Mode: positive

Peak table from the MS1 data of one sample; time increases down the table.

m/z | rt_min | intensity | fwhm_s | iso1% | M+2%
547.257 | 6.43 | 2.8e1 | 4 | - | -
409.069 | 6.43 | 1.5e1 | 3 | - | -
186.959 | 6.44 | 3.8e1 | 14 | - | -
743.134 | 6.44 | 1.3e1 | 4 | - | -
208.940 | 6.44 | 7.1e0 | 5 | - | -
126.956 | 6.46 | 6.1e0 | 3 | - | -
111.987 | 6.47 | 2.2e1 | 4 | - | -
117.969 | 6.47 | 6.5e0 | 5 | - | -
729.141 | 6.49 | 3.3e1 | 4 | - | -
114.977 | 6.49 | 1.1e1 | 5 | - | -
419.078 | 6.50 | 4.2e1 | 4 | - | -
158.006 | 6.50 | 1.5e1 | 5 | - | -
143.963 | 6.52 | 1.2e1 | 4 | - | -
186.958 | 6.55 | 4.0e1 | 4 | - | -
112.019 | 6.55 | 3.4e1 | 13 | - | -
154.988 | 6.55 | 2.1e1 | 7 | - | -
241.876 | 6.55 | 7.4e0 | 2 | - | -
114.980 | 6.56 | 1.1e1 | 3 | - | -
145.933 | 6.57 | 1.3e1 | 4 | - | -
117.940 | 6.58 | 9.1e0 | 5 | - | -
102.016 | 6.58 | 8.1e0 | 8 | - | -
801.189 | 6.60 | 1.3e1 | 4 | - | -
549.267 | 6.62 | 3.9e1 | 4 | - | -
111.984 | 6.62 | 2.1e1 | 4 | - | -
169.976 | 6.62 | 1.9e1 | 5 | - | -
729.306 | 6.62 | 1.2e1 | 3 | - | -
186.960 | 6.65 | 3.8e1 | 5 | - | -
154.993 | 6.65 | 1.6e1 | 6 | - | -
112.963 | 6.65 | 1.4e1 | 4 | - | -
139.989 | 6.65 | 1.2e1 | 3 | - | -
110.022 | 6.66 | 1.9e1 | 10 | - | -
184.980 | 6.67 | 6.1e0 | 3 | - | -
208.942 | 6.69 | 6.1e0 | 4 | - | -
143.968 | 6.70 | 1.1e1 | 7 | - | -
158.005 | 6.71 | 1.1e1 | 3 | - | -
111.985 | 6.72 | 2.5e1 | 4 | - | -
145.932 | 6.72 | 1.4e1 | 7 | - | -
130.013 | 6.72 | 9.1e0 | 6 | - | -
171.984 | 6.72 | 8.2e0 | 8 | - | -
140.993 | 6.74 | 6.1e0 | 5 | - | -
139.031 | 6.75 | 1.0e1 | 7 | - | -
113.020 | 6.75 | 6.1e0 | 3 | - | -
139.991 | 6.76 | 1.1e1 | 3 | - | -
141.966 | 6.77 | 3.7e1 | 4 | - | -
112.963 | 6.77 | 1.5e1 | 5 | - | -
557.131 | 6.77 | 1.3e1 | 3 | - | -
182.983 | 6.77 | 1.1e1 | 4 | - | -
143.962 | 6.77 | 1.1e1 | 7 | - | -
111.523 | 6.79 | 1.0e1 | 3 | - | -
115.972 | 6.80 | 2.2e1 | 4 | - | -
186.954 | 6.82 | 4.5e1 | 19 | - | -
821.144 | 6.82 | 8.7e0 | 4 | - | -
100.016 | 6.82 | 7.1e0 | 9 | - | -
154.993 | 6.82 | 1.5e1 | 3 | - | -
169.980 | 6.83 | 1.7e1 | 9 | - | -
158.004 | 6.83 | 1.2e1 | 5 | - | -
100.512 | 6.84 | 1.3e1 | 9 | - | -
115.966 | 6.86 | 1.4e1 | 5 | - | -
117.968 | 6.86 | 6.7e0 | 3 | - | -
186.961 | 6.87 | 3.9e1 | 4 | - | -
141.965 | 6.88 | 4.4e1 | 7 | - | -
114.974 | 6.88 | 1.3e1 | 12 | - | -
102.092 | 6.89 | 9.9e0 | 2 | - | -
112.020 | 6.91 | 2.9e1 | 29 | - | -
182.972 | 6.91 | 1.0e1 | 4 | - | -
102.030 | 6.91 | 7.3e0 | 3 | - | -
113.017 | 6.92 | 1.0e1 | 5 | - | -
117.935 | 6.93 | 8.1e0 | 6 | - | -
144.982 | 6.94 | 6.1e0 | 4 | - | -
159.967 | 6.96 | 1.6e1 | 4 | - | -
110.020 | 6.98 | 2.3e1 | 12 | - | -
126.959 | 6.98 | 8.1e0 | 5 | - | -
599.264 | 7.00 | 3.7e1 | 5 | - | -
171.997 | 7.00 | 1.6e1 | 4 | - | -
154.993 | 7.02 | 1.8e1 | 7 | - | -
115.972 | 7.02 | 1.6e1 | 4 | - | -
616.240 | 7.02 | 1.5e1 | 3 | - | -
100.514 | 7.03 | 1.4e1 | 6 | - | -
141.965 | 7.04 | 4.7e1 | 2 | - | -
557.123 | 7.04 | 1.8e1 | 2 | - | -
258.869 | 7.04 | 8.8e0 | 4 | - | -
497.105 | 7.06 | 4.3e1 | 4 | - | -
111.987 | 7.07 | 2.5e1 | 9 | - | -
141.961 | 7.09 | 4.3e1 | 4 | - | -
200.994 | 7.09 | 5.9e0 | 5 | - | -
186.954 | 7.09 | 4.4e1 | 10 | - | -
102.098 | 7.09 | 8.1e0 | 5 | - | -
158.008 | 7.11 | 1.5e1 | 3 | - | -
528.119 | 7.12 | 5.7e1 | 6 | - | -
549.091 | 7.13 | 1.9e1 | 3 | - | -
110.020 | 7.14 | 1.8e1 | 4 | - | -
139.031 | 7.14 | 7.1e0 | 4 | - | -
100.515 | 7.15 | 1.3e1 | 13 | - | -
374.271 | 7.15 | 4.1e1 | 5 | - | -
266.050 | 7.17 | 5.6e1 | 7 | - | -
149.130 | 7.17 | 3.4e1 | 4 | - | -
159.120 | 7.17 | 1.8e1 | 5 | - | -
385.124 | 7.18 | 2.8e1 | 6 | - | -
383.132 | 7.19 | 5.7e1 | 5 | - | -
139.024 | 7.20 | 1.4e1 | 5 | - | -
112.960 | 7.20 | 1.0e1 | 5 | - | -
169.980 | 7.22 | 1.6e1 | 4 | - | -
111.987 | 7.23 | 2.2e1 | 3 | - | -
145.928 | 7.23 | 1.3e1 | 5 | - | -
153.987 | 7.25 | 6.1e0 | 3 | - | -
139.994 | 7.26 | 1.4e1 | 6 | - | -
675.204 | 7.26 | 6.3e0 | 4 | - | -
169.976 | 7.26 | 1.7e1 | 6 | - | -
130.010 | 7.27 | 9.1e0 | 6 | - | -
115.969 | 7.28 | 2.6e1 | 12 | - | -
114.973 | 7.30 | 1.3e1 | 2 | - | -
111.523 | 7.30 | 9.1e0 | 7 | - | -
100.512 | 7.31 | 1.2e1 | 3 | - | -
139.986 | 7.33 | 1.3e1 | 5 | - | -
158.005 | 7.33 | 1.2e1 | 5 | - | -
102.037 | 7.34 | 6.4e0 | 5 | - | -
129.952 | 7.34 | 6.1e0 | 3 | - | -
117.950 | 7.36 | 1.1e1 | 4 | - | -
141.965 | 7.37 | 4.3e1 | 19 | - | -
102.019 | 7.37 | 6.3e0 | 9 | - | -
102.098 | 7.37 | 6.1e0 | 19 | - | -
111.990 | 7.37 | 2.6e1 | 19 | - | -
153.994 | 7.37 | 6.1e0 | 4 | - | -
145.930 | 7.38 | 1.7e1 | 4 | - | -
112.524 | 7.38 | 1.0e1 | 3 | - | -
112.019 | 7.39 | 2.9e1 | 15 | - | -
154.998 | 7.41 | 1.1e1 | 4 | - | -
401.160 | 7.42 | 1.6e1 | 4 | - | -
171.990 | 7.42 | 1.2e1 | 9 | - | -
182.980 | 7.42 | 1.7e1 | 8 | - | -
139.989 | 7.42 | 1.5e1 | 3 | - | -
115.972 | 7.44 | 1.8e1 | 7 | - | -
117.942 | 7.44 | 7.1e0 | 3 | - | -
112.021 | 7.46 | 3.1e1 | 20 | - | -
141.005 | 7.46 | 6.1e0 | 3 | - | -
139.020 | 7.46 | 6.1e0 | 5 | - | -
258.881 | 7.48 | 1.2e1 | 3 | - | -
145.934 | 7.48 | 1.1e1 | 8 | - | -
171.996 | 7.48 | 1.0e1 | 4 | - | -
213.885 | 7.48 | 6.1e0 | 2 | - | -
186.957 | 7.48 | 4.6e1 | 23 | - | -
110.025 | 7.49 | 2.0e1 | 9 | - | -
241.878 | 7.49 | 1.5e1 | 4 | - | -
112.961 | 7.49 | 1.4e1 | 6 | - | -
110.021 | 7.52 | 2.5e1 | 21 | - | -
258.876 | 7.52 | 8.1e0 | 6 | - | -
171.991 | 7.53 | 1.3e1 | 6 | - | -
169.981 | 7.53 | 1.3e1 | 10 | - | -
111.521 | 7.53 | 1.0e1 | 6 | - | -
158.002 | 7.55 | 1.5e1 | 13 | - | -
126.959 | 7.55 | 6.1e0 | 5 | - | -
130.007 | 7.55 | 6.1e0 | 8 | - | -
285.047 | 7.56 | 8.1e0 | 4 | - | -
165.127 | 7.57 | 3.3e1 | 6 | - | -
612.251 | 7.57 | 3.2e1 | 4 | - | -
719.356 | 7.57 | 1.2e1 | 4 | - | -
128.957 | 7.58 | 5.2e1 | 3 | - | -
376.290 | 7.58 | 3.9e1 | 5 | - | -
683.412 | 7.58 | 2.9e1 | 4 | - | -
717.341 | 7.59 | 3.0e1 | 6 | - | -
213.142 | 7.59 | 2.4e1 | 4 | - | -
159.117 | 7.59 | 2.0e1 | 5 | - | -
114.971 | 7.59 | 1.1e1 | 10 | - | -
139.025 | 7.59 | 6.1e0 | 4 | - | -
159.120 | 7.60 | 2.4e1 | 4 | - | -
135.122 | 7.60 | 2.0e1 | 5 | - | -
267.057 | 7.62 | 3.2e1 | 4 | - | -
159.966 | 7.62 | 1.3e1 | 5 | - | -
268.070 | 7.63 | 1.3e1 | 3 | - | -
251.063 | 7.63 | 1.0e1 | 5 | - | -
348.248 | 7.63 | 8.1e0 | 5 | - | -
115.966 | 7.64 | 2.0e1 | 7 | - | -
308.075 | 7.64 | 1.5e1 | 3 | - | -
115.972 | 7.65 | 1.8e1 | 10 | - | -
156.973 | 7.65 | 8.9e0 | 5 | - | -
111.991 | 7.66 | 1.5e1 | 5 | - | -
159.959 | 7.66 | 8.1e0 | 6 | - | -
130.006 | 7.67 | 8.1e0 | 4 | - | -
171.991 | 7.68 | 1.3e1 | 8 | - | -
180.148 | 7.70 | 4.8e1 | 7 | - | -
121.105 | 7.70 | 1.5e1 | 5 | - | -
237.141 | 7.71 | 5.1e1 | 5 | - | -
119.086 | 7.71 | 2.8e1 | 5 | - | -
133.106 | 7.71 | 2.4e1 | 7 | - | -
115.080 | 7.71 | 7.2e0 | 4 | - | -
162.135 | 7.72 | 3.7e1 | 7 | - | -
137.133 | 7.72 | 2.8e1 | 4 | - | -
453.240 | 7.72 | 2.0e1 | 4 | - | -
137.139 | 7.73 | 2.0e1 | 5 | - | -
487.197 | 7.73 | 1.0e1 | 3 | - | -
105.076 | 7.74 | 1.1e1 | 6 | - | -
236.934 | 7.75 | 1.0e1 | 6 | - | -
123.088 | 7.75 | 7.1e0 | 2 | - | -
121.108 | 7.75 | 1.7e1 | 5 | - | -
111.989 | 7.76 | 2.7e1 | 4 | - | -
143.965 | 7.78 | 9.1e0 | 4 | - | -
186.957 | 7.80 | 3.9e1 | 4 | - | -
111.524 | 7.80 | 1.4e1 | 4 | - | -
117.958 | 7.81 | 1.4e1 | 5 | - | -
113.019 | 7.83 | 5.7e0 | 4 | - | -
